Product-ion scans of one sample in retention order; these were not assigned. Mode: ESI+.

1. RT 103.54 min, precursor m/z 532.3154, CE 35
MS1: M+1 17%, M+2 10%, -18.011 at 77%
strong (>30%): 162.9783 207.0645 221.0922 251.0687
medium (5-30%): 191.0809 263.0265 294.9611 296.3556 350.7523 424.9017
weak (<5%): 219.0893 234.9171 294.2817 514.7330

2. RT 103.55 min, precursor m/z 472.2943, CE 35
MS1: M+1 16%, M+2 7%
strong (>30%): 295.0245 336.9932 413.3532
medium (5-30%): 253.2432 270.0970 273.2064 304.0410 307.1643 384.3633 428.9242 445.3141 453.4209 454.4927 457.5059

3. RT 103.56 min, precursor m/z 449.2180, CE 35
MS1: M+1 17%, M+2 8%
strong (>30%): 298.1061 300.3337 321.1552 339.0367 340.4237 342.1859 377.0442 389.4521 391.3080 431.4866
medium (5-30%): 287.0884 291.3417 345.0989 349.3543

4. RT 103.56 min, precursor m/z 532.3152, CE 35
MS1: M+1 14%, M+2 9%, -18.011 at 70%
strong (>30%): 207.0949 221.0876 251.0206
medium (5-30%): 163.0742 263.1490 351.0251
weak (<5%): 190.9564 219.1184 234.8628 253.1294 338.8477 350.1722 382.7241 425.2383

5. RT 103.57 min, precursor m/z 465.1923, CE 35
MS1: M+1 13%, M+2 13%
strong (>30%): 196.1027 221.0777 279.2591 307.2983 344.7479 405.3574 421.3139 422.3419 423.2623 428.9715 446.4318 447.4866
medium (5-30%): 365.3268 376.3890

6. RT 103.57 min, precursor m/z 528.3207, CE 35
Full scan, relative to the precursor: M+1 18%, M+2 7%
strong (>30%): 211.2200 274.8326 307.9349 394.1767 481.4343 494.3547 501.2192
medium (5-30%): 170.0904 393.2507 467.4315 468.3985 473.3191 487.4582 510.7394

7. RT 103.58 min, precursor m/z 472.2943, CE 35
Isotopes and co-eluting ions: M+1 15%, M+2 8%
strong (>30%): 295.1035 454.1358
medium (5-30%): 146.9632 205.1735 299.2899 309.1166 314.2559 359.2188 383.1766 412.3981 438.3484 452.9248 454.8381 457.5060

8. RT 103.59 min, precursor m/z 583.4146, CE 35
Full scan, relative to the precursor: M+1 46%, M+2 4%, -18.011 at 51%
strong (>30%): 491.4141 565.5242
medium (5-30%): 221.1673 277.1202 357.3958 375.2938 379.2466 385.2750 403.2348 425.4259 509.5140 527.3829 547.4470 564.8085

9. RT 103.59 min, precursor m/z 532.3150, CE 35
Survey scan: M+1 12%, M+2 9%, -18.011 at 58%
strong (>30%): 162.9986 207.0251 221.0792 251.1261
medium (5-30%): 191.0309 253.1686 262.9960 295.0221 350.9494
weak (<5%): 176.9665 219.0448 383.0511 424.4380 425.1097

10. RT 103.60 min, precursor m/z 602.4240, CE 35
strong (>30%): 509.5383 510.4321 584.4417
medium (5-30%): 221.1115 222.1610 223.2490 380.3368 508.3879 528.3657 544.3660 566.4826
weak (<5%): 378.7921 402.2894 582.4898

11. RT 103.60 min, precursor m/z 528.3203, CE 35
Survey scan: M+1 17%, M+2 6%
strong (>30%): 326.1696 415.2029 456.4053 467.2867 499.8132 500.5705 510.4089 511.3007
medium (5-30%): 188.9742

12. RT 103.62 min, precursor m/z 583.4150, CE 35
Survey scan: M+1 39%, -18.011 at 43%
strong (>30%): 491.5062 565.4066
medium (5-30%): 207.1429 221.2015 277.3121 283.2237 375.2498 377.2886 403.3148 490.8636 509.2796 527.2548 547.3415 564.7145

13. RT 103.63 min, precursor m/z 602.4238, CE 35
strong (>30%): 509.4036 510.4506 584.4435
medium (5-30%): 222.1521 223.1772 393.3400 443.5240 496.4568 508.4619 528.4929 544.4451 546.4246 566.3100
weak (<5%): 237.1669

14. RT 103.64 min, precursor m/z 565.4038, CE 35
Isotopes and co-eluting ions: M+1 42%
strong (>30%): 271.1457 311.2874 432.9157 473.3824 509.3397 547.4289
medium (5-30%): 209.0703 221.1403 287.2930 341.4086 385.4498 505.4310 506.3593 507.5366

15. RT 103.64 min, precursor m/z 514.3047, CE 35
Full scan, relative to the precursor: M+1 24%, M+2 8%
strong (>30%): 379.4471 380.1932
medium (5-30%): 259.0854 371.1894 440.1997 457.3778 496.3113
weak (<5%): 224.0283 332.3118 341.2483 341.9839 417.6639 451.2881 470.4187

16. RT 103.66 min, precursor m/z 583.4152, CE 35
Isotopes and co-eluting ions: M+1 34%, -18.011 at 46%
strong (>30%): 491.3400 565.3915
medium (5-30%): 208.9973 221.2532 239.0753 247.2416 277.2296 283.0710 375.3424 403.3218 509.3714 527.3157 547.4840 564.7081

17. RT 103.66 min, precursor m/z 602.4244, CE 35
strong (>30%): 509.3657 510.4620 584.4109
medium (5-30%): 222.1709 223.2803 376.3709 379.8948 393.4145 418.3817 508.5861 566.3941
weak (<5%): 208.1780 261.3197 378.7171

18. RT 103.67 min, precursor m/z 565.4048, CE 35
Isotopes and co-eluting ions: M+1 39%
strong (>30%): 271.1067 311.2443 433.2031 473.4258 509.3923 547.5543
medium (5-30%): 197.1391 221.1171 277.3126 301.1911 371.3871 477.3468 505.3273 506.4265

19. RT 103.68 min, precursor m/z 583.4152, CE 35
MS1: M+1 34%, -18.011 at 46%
strong (>30%): 492.4529 565.6899 566.5082
medium (5-30%): 194.9334 221.0555 247.2209 277.3156 317.9774 371.2943 376.3660 491.4064 510.3713 528.3194 548.4484

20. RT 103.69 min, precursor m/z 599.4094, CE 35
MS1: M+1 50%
strong (>30%): 507.4562 581.4216
medium (5-30%): 221.1186 364.2078 377.4003 391.3869 441.4465 563.4426
weak (<5%): 207.1629 209.1658 233.1375 281.2454 359.2202 493.4245

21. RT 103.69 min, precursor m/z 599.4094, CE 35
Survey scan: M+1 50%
strong (>30%): 508.3887 582.3859
medium (5-30%): 221.0672 222.1290 352.3688 360.3724 378.2964 392.2280 442.3716 507.3641 564.5510 581.6307
weak (<5%): 209.0693 365.3403

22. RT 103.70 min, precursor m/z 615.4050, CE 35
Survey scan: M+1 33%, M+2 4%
strong (>30%): 525.3235 599.3118
medium (5-30%): 221.1952 222.2078 286.2847 287.3022 299.1996 313.2594 391.3749 431.3879 524.5807 557.5354 559.4608 581.4426

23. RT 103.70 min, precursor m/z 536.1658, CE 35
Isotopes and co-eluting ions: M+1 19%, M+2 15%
strong (>30%): 281.0809 502.8798 518.8752
medium (5-30%): 298.8688 518.1758
weak (<5%): 221.1422 296.8287 298.1630 341.1077 415.1113 475.4137

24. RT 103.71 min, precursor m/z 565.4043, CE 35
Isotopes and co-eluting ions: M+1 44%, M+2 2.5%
strong (>30%): 221.1066 271.0572 433.2364 473.3776 547.0186 547.6250
medium (5-30%): 209.1092 298.9793 311.3242 357.2430 385.3167 491.2708 506.4072 509.4451

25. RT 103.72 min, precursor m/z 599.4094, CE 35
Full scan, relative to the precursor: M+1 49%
strong (>30%): 507.3427 581.4091
medium (5-30%): 221.1028 364.3126 377.2516 441.3640 563.5122
weak (<5%): 209.2397 281.2988 299.3420 391.4259 415.3686 489.3471 493.3621

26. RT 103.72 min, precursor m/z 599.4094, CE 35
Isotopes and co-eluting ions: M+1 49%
strong (>30%): 508.4027 582.4323
medium (5-30%): 221.1626 222.1785 259.1129 365.2728 378.2862 391.4249 392.3129 494.4163 507.3498 564.4721 581.5258
weak (<5%): 420.4201

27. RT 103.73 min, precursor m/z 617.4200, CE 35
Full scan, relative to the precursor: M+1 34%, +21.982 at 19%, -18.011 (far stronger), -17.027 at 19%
strong (>30%): 221.1525 525.3287 581.4330 599.4584
medium (5-30%): 203.0619 223.0917 225.0415 286.2481 287.2504 299.2454 391.3809 524.2735 557.5183 559.5286

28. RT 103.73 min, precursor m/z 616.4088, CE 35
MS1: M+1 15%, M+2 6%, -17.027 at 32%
strong (>30%): 287.2018 524.5421 598.3556
medium (5-30%): 193.0242 286.2284 323.3064 375.9818 378.1426 379.2761 381.4604 445.3981 523.5635 580.6492 599.6404

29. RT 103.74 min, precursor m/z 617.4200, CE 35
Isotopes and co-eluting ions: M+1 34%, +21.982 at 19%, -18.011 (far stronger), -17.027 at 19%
strong (>30%): 519.0383 559.6879 600.4899
medium (5-30%): 263.3109 289.2815 392.1844 393.0944 429.4455 440.6564 476.3161 520.4495 526.6655 583.6171 601.4719

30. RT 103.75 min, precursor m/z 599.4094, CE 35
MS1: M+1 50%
strong (>30%): 507.4162 581.4171
medium (5-30%): 209.1068 221.1880 281.3036 299.2205 377.2905 391.3435 441.3439 563.4677
weak (<5%): 237.1172 359.2141 489.3307 493.3145

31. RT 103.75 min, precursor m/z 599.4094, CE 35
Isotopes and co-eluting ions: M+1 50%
strong (>30%): 507.5165 508.3807 581.5211 582.4285
medium (5-30%): 221.1392 222.1489 300.2982 352.3005 365.3591 378.2116 442.2806 494.4000 520.3729 564.3506

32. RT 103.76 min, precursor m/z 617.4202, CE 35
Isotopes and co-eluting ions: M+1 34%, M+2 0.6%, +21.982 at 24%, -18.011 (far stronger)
strong (>30%): 525.4466 599.4724
medium (5-30%): 221.1737 222.1004 233.1227 251.1192 286.1736 287.2278 313.3058 391.3398 431.4128 467.5262 507.5150 581.3515

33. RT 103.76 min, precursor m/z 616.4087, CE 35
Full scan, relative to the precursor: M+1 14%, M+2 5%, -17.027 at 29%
strong (>30%): 523.3138 524.3716 598.3292
medium (5-30%): 221.1742 222.2192 233.1006 286.1758 287.2880 378.2642 390.3772 440.4277 442.0941 558.4260 580.4920

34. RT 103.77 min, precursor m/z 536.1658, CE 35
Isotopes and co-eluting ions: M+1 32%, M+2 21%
strong (>30%): 281.1706 502.8591 518.9402
medium (5-30%): 518.2967
weak (<5%): 221.0795 297.0563 341.0939 415.0803 477.2958

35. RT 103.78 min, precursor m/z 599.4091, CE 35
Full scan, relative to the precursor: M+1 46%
strong (>30%): 508.6171 509.3901 583.4849
medium (5-30%): 221.1603 222.1219 223.1709 353.2928 365.0574 366.2265 378.2642 443.4086 507.6129 521.2709 565.4511

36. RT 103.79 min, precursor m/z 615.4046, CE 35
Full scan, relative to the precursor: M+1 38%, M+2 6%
strong (>30%): 286.2711 523.3697 597.5106
medium (5-30%): 197.2350 221.1966 251.2654 285.2885 311.2150 321.3812 325.3586 345.1713 377.3117 557.4628 579.5523

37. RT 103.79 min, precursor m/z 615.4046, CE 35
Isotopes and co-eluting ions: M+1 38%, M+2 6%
strong (>30%): 523.5406 524.4581 598.3558
medium (5-30%): 221.1527 222.1289 286.1572 287.1892 312.2409 313.2216 378.3087 390.3241 506.4548 558.3246 580.3543

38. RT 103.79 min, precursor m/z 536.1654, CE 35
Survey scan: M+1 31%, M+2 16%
strong (>30%): 281.0633 502.8857 518.7929
weak (<5%): 221.1874 296.8323 341.0838 415.0837

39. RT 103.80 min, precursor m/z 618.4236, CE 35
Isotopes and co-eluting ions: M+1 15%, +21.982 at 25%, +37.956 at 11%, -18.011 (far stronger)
strong (>30%): 600.3730
medium (5-30%): 209.1595 263.1003 287.2137 313.3380 419.6741 482.6775 530.7376 531.6374 538.5785 569.3568 582.5278 590.6599 601.2109

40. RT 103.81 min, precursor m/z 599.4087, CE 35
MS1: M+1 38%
strong (>30%): 508.1985 509.4384 583.4185
medium (5-30%): 209.1710 221.1234 222.0976 223.1595 238.1895 282.2409 378.3448 443.3597 495.4044 521.4111 565.5924

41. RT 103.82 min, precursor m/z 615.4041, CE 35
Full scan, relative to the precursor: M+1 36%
strong (>30%): 523.3963 597.5327
medium (5-30%): 221.1789 233.2045 247.2841 273.2130 285.2880 286.2603 287.2823 297.1542 312.2596 377.1822 439.5174 441.3870

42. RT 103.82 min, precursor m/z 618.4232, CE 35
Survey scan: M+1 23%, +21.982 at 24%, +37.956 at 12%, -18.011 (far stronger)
strong (>30%): 287.3000 299.3024 357.4012 393.9973 396.4128 420.6868 515.9610 524.7542 535.1472 556.6989 560.4248 599.8182 600.4515
medium (5-30%): 380.0375

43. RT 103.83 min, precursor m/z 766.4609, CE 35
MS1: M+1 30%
strong (>30%): 233.1192 277.0295 293.0242 310.0333 337.1000 406.8375 451.0369
medium (5-30%): 221.1362 235.0032 278.8860 320.8479 363.2732 494.5070 514.0388

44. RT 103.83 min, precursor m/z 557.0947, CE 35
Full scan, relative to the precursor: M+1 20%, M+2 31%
strong (>30%): 493.2906 538.7607
medium (5-30%): 227.0824 253.2764 279.3342 451.6790 471.4245 489.5166 499.1418 502.1475 507.0933 521.4542 525.3077 539.5601

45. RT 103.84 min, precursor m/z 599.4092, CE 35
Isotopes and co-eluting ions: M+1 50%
strong (>30%): 508.3776 509.3648 583.4230
medium (5-30%): 209.0887 221.0905 222.1404 379.4636 443.4019 565.3662
weak (<5%): 282.1972 378.4113 442.3418 491.5215 507.5679

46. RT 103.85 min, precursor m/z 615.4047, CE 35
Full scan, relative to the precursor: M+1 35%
strong (>30%): 286.2067 523.3239 597.4778
medium (5-30%): 221.1458 225.0295 233.2406 285.2558 287.1754 377.2523 378.3700 389.2716 439.3221 557.3853 579.3035

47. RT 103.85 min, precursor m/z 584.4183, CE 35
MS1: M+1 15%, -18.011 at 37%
strong (>30%): 492.3224 565.5516 566.4349
medium (5-30%): 221.1174 292.2118 302.2769 371.2209 375.2985 376.1699 404.3258 419.2881 510.3648 528.5260 548.2486

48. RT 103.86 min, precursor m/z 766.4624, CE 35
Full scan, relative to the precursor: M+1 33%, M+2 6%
strong (>30%): 234.9557 277.1143 292.8390 320.8708 336.7569 362.8206 407.1003 450.9556
medium (5-30%): 233.0860 310.2421 337.3616 354.0531 406.3942 514.0139

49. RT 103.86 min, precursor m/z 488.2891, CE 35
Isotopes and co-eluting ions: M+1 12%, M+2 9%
strong (>30%): 220.9506 250.9865
medium (5-30%): 162.9568 207.0294 338.3361 339.1500 380.4198 381.1176 470.3868
weak (<5%): 147.0506 219.1321 290.9668 294.8558 324.1787

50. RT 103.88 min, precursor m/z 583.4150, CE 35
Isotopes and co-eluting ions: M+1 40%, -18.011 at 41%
strong (>30%): 566.4709
medium (5-30%): 192.0360 221.1574 276.9481 376.1843 385.7859 404.2166 491.6647 492.4565 510.4319 524.3362 528.4469 548.4308 565.5930

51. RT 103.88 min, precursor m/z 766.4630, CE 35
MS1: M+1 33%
strong (>30%): 233.0132 277.1008 292.9966 310.2170 337.1153 354.1254 362.9520 406.8464 450.8503
medium (5-30%): 279.0392 320.8605 469.9161 514.2239 747.2811

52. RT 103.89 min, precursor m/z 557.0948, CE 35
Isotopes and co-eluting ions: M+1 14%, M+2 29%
strong (>30%): 539.1909
medium (5-30%): 210.9191 279.2867 320.9986 322.0640 367.2680 395.3038 408.3766 419.3793 469.2910 471.3225 497.3493 500.5350 525.5533

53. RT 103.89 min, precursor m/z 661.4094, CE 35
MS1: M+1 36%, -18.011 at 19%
strong (>30%): 382.3566 437.3137 615.3450
medium (5-30%): 207.1908 221.1375 247.1983 286.2230 312.1690 345.2961 389.2038 411.2882 569.2599 597.3484 643.3240

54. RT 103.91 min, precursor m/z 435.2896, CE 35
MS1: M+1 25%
strong (>30%): 296.3360 368.1054
medium (5-30%): 144.0632 188.1768 213.1099 236.0195 292.1667 377.3474 390.3532 394.2046 396.4186 400.3383 418.3212 419.3514

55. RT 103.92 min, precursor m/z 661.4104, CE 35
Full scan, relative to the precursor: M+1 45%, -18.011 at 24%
strong (>30%): 437.2740 615.3725
medium (5-30%): 221.2057 247.1361 286.2064 312.3669 345.2730 382.3373 411.2706 523.3626 569.2876 597.4348 642.7176 643.5310

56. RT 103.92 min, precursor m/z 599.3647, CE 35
strong (>30%): 507.3123 581.4644
medium (5-30%): 209.1129 221.0715 377.2946 441.2929 489.3933 563.4144
weak (<5%): 281.2591 299.2520 364.2698 391.3751 415.3187 493.3732

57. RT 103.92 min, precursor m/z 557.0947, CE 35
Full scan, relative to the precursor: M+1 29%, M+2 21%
strong (>30%): 322.2920 349.2830 521.1953 538.6170 539.3984
medium (5-30%): 224.1508 251.1961 302.1947 360.1497 409.3591 439.2969 469.4244 474.7423 516.0851

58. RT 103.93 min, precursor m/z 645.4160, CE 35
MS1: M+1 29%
strong (>30%): 599.3746 627.3837
medium (5-30%): 263.1709 286.1913 315.1171 513.2587 543.4066 563.3765 565.3849 583.6807 587.0467 587.6709 609.5471 628.6688

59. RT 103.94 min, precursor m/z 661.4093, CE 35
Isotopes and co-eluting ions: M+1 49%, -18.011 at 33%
strong (>30%): 437.2205 615.5422
medium (5-30%): 221.1386 247.1249 286.2812 312.1785 345.2369 382.3093 411.3093 523.3421 569.3064 597.4145 614.9380 643.5405

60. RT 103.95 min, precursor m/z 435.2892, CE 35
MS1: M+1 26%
strong (>30%): 145.1889 210.2531 251.0795 296.2410 300.1671 337.3331 355.3861 418.4237 419.1899
medium (5-30%): 131.0789 232.8585 283.8446 342.2469 403.1095

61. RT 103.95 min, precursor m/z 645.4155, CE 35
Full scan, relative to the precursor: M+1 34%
strong (>30%): 391.3217 553.4151 587.3895 627.3444
medium (5-30%): 286.2415 315.3837 325.3348 396.1683 411.0660 473.5556 546.4213 557.3991 564.5806 601.4911

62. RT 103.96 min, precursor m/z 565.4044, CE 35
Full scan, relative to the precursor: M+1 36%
strong (>30%): 221.1703 311.3094 357.1832 358.2019 386.3959 473.3978 474.4425 509.4534 510.4009 547.4233 548.3793
medium (5-30%): 222.1956 265.2295 385.2388

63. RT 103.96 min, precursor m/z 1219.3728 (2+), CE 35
strong (>30%): 906.8961 947.4264 953.6464 976.4683 1028.6873 1058.7908 1143.3784 1173.8206 1200.8650
medium (5-30%): 588.4900 606.5090 868.7141 1095.6516 1144.6129

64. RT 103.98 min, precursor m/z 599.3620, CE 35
strong (>30%): 507.3455 581.4008
medium (5-30%): 221.1447 281.2604 377.2601 441.2999 489.3026 563.4910
weak (<5%): 207.1194 209.0537 299.2847 364.2842 391.2885 415.3384

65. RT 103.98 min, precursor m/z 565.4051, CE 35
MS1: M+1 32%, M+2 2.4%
strong (>30%): 221.1905 261.2267 281.2422 298.9170 385.3029 386.4302 473.4443 474.3466 509.4684 510.3994 547.4623 548.5187
medium (5-30%): 311.2134 358.3732

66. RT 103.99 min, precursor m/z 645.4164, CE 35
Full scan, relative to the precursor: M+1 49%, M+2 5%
strong (>30%): 587.5416 599.5367 627.5393
medium (5-30%): 195.1128 289.1785 326.0255 365.3544 396.2420 435.4750 543.6710 581.5309 601.4479 603.8644 609.3688

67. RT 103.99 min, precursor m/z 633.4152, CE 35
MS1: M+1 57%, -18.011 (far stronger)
strong (>30%): 221.2086 587.4343 615.5057
medium (5-30%): 233.1165 271.0984 286.1581 313.1573 333.1561 409.2850 483.2511 541.3925 573.4836 597.5425 616.4402

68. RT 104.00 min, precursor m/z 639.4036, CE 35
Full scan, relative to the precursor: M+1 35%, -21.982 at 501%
strong (>30%): 581.4163
medium (5-30%): 475.3918 489.3969 533.4153 547.4221 621.3461
weak (<5%): 383.2669 440.7994 441.4611 563.3328

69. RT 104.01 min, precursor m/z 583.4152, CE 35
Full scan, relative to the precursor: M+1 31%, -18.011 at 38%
strong (>30%): 565.3745
medium (5-30%): 221.1358 357.2900 375.2776 403.3865 491.4794 509.2911 527.4016 547.5516 564.4213
weak (<5%): 207.1379 209.1228 277.1667 283.2437

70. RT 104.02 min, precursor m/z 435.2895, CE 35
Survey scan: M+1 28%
strong (>30%): 240.2085 289.0022 347.1407 377.3826 407.0672 417.1609
medium (5-30%): 199.2403 333.3627 336.1285 367.2435 387.0872 388.2823 408.4267 433.7220

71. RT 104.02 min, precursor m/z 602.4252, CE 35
strong (>30%): 510.3706 584.3779
medium (5-30%): 209.0260 222.1808 362.4485 492.3951 509.3826 522.4333 528.3956 566.3166
weak (<5%): 221.2758 223.1696 324.1387 380.4605

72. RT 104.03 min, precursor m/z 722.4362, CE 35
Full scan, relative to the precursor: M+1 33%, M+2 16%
strong (>30%): 233.0468 235.0692 277.0333 406.9819 450.8187
medium (5-30%): 221.1830 264.9778 292.8952 320.9606 406.3661 514.1229 587.3394 588.3470 703.5379

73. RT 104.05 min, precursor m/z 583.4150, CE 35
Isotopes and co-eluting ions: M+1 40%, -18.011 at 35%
strong (>30%): 565.4123
medium (5-30%): 221.1839 357.3227 375.2906 403.3580 491.5078 509.3899 527.4237 547.4208
weak (<5%): 203.1922 275.3089 295.2313 297.0872 385.2440

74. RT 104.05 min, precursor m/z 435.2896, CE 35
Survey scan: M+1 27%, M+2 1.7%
strong (>30%): 375.2730 377.2594 389.6631 417.1335
medium (5-30%): 156.1010 159.1313 226.8863 295.2310 349.0905 359.1726 373.2426 376.3671 391.3817 399.4044

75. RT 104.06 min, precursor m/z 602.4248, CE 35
strong (>30%): 510.4913 584.4936
medium (5-30%): 222.1313 508.2972 509.4777 522.4494 566.4655
weak (<5%): 221.1265 353.3459 354.2470 375.3248 394.3572 491.3757 544.3796

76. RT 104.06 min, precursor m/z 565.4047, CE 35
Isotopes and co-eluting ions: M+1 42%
strong (>30%): 221.0946 271.1230 357.3193 385.1866 433.0546 473.4017 505.3112 509.4968 547.4858
medium (5-30%): 299.0925 371.4321 477.3279 485.2670 507.4713

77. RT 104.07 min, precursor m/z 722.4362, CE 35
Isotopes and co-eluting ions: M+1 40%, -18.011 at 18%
strong (>30%): 233.0784 235.0493 277.0882 293.0464 406.3370 407.0176 450.9328
medium (5-30%): 221.0474 248.8275 320.9299 362.7861 364.9677 587.3354 588.3058

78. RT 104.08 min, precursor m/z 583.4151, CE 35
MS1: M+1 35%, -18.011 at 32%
strong (>30%): 565.3231
medium (5-30%): 221.2079 275.2702 357.2618 375.3956 403.3717 491.3827 547.4152
weak (<5%): 197.1081 283.2419 287.1548 291.2473 385.3179 509.4691

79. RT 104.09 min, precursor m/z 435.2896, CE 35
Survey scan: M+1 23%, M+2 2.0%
strong (>30%): 377.3669 417.3001
medium (5-30%): 161.1508 193.0734 233.2234 287.1304 301.1541 319.2851 341.2809 362.7417 389.0052 393.3521 407.2616 408.3224

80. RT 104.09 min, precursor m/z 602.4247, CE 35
strong (>30%): 509.3810 510.4745 584.4178
medium (5-30%): 221.1170 222.0079 353.3417 366.2167 380.4280 391.8513 392.8484 508.1942 521.6172 522.5203 566.5133

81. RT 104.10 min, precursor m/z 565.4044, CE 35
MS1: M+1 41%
strong (>30%): 221.2186 271.0980 433.1662 473.4147 505.2782 509.3564 546.6714 547.5036
medium (5-30%): 173.1315 291.0999 309.1789 357.2369 385.2740 507.3663

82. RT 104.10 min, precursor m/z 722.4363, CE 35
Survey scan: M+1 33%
strong (>30%): 277.1246 292.9384 363.0549 406.8104 587.3367
medium (5-30%): 221.1139 233.0500 234.9391 310.1384 320.9648 450.8684 514.0712 588.2399 703.4002

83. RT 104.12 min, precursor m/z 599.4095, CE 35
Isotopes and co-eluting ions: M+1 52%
strong (>30%): 507.3129 581.3709
medium (5-30%): 206.9593 209.2072 221.1443 281.2891 299.2275 377.2228 391.3757 441.3847 563.3742
weak (<5%): 203.1824 373.3146 489.3839

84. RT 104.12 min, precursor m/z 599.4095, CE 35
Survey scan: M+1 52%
strong (>30%): 507.3730 508.4517 581.3890 582.5032
medium (5-30%): 221.2155 222.0775 352.2432 378.3962 391.3917 392.3572 442.3697 494.1346 563.4009 564.4731

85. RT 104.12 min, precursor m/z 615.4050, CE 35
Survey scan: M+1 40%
strong (>30%): 599.3162
medium (5-30%): 237.0526 286.1598 331.3467 335.3906 405.7323 524.1657 529.4744 543.6785 555.7169 559.6472 580.9818 589.4424 599.9190

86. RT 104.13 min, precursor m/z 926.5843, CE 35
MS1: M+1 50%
strong (>30%): 585.3820 587.6216 643.7462 755.9914 758.9388 838.8425 862.4940 867.6353

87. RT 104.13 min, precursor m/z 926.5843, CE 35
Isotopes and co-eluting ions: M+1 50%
strong (>30%): 555.6591 568.7088 585.6567 586.4717 681.4371 765.3560 793.3347 794.5153 797.3937 886.2724 891.9233 909.6895
medium (5-30%): 632.1976 733.5283

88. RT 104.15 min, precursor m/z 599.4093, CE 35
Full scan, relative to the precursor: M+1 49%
strong (>30%): 507.3491 581.4155
medium (5-30%): 221.1254 281.2687 377.3550 391.3315 441.3346 489.4002 493.2932 563.5258
weak (<5%): 209.1958 299.2563 364.2689 373.4036

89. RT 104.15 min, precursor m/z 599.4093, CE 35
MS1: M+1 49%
strong (>30%): 508.3962 582.4427
medium (5-30%): 221.1480 222.0770 247.1734 299.2256 300.2158 365.1959 377.3179 391.3245 442.4138 507.3562 564.4752 581.4196

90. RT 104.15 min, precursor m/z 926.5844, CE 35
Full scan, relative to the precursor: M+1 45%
strong (>30%): 685.7233 867.9037 908.4466
medium (5-30%): 382.0252 574.5786 660.4142 737.5432 763.2610

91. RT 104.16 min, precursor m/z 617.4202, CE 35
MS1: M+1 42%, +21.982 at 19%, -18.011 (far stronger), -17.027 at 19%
strong (>30%): 559.6089 599.5506
medium (5-30%): 183.2094 197.2136 269.2388 275.0008 286.2193 311.2523 317.1338 359.4166 513.4556 529.4729 557.3087 573.5096

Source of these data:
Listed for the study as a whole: Petroselinum crispum, blank sample
Mass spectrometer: LTQ-FT (Thermo Fisher Scientific)
Sample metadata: organism: Petroselinum crispum; cultivar: Paramount; tissue: shoot; treatment: greenhouse grown, 34S labeled
Study: LC-MS analysis of parsley
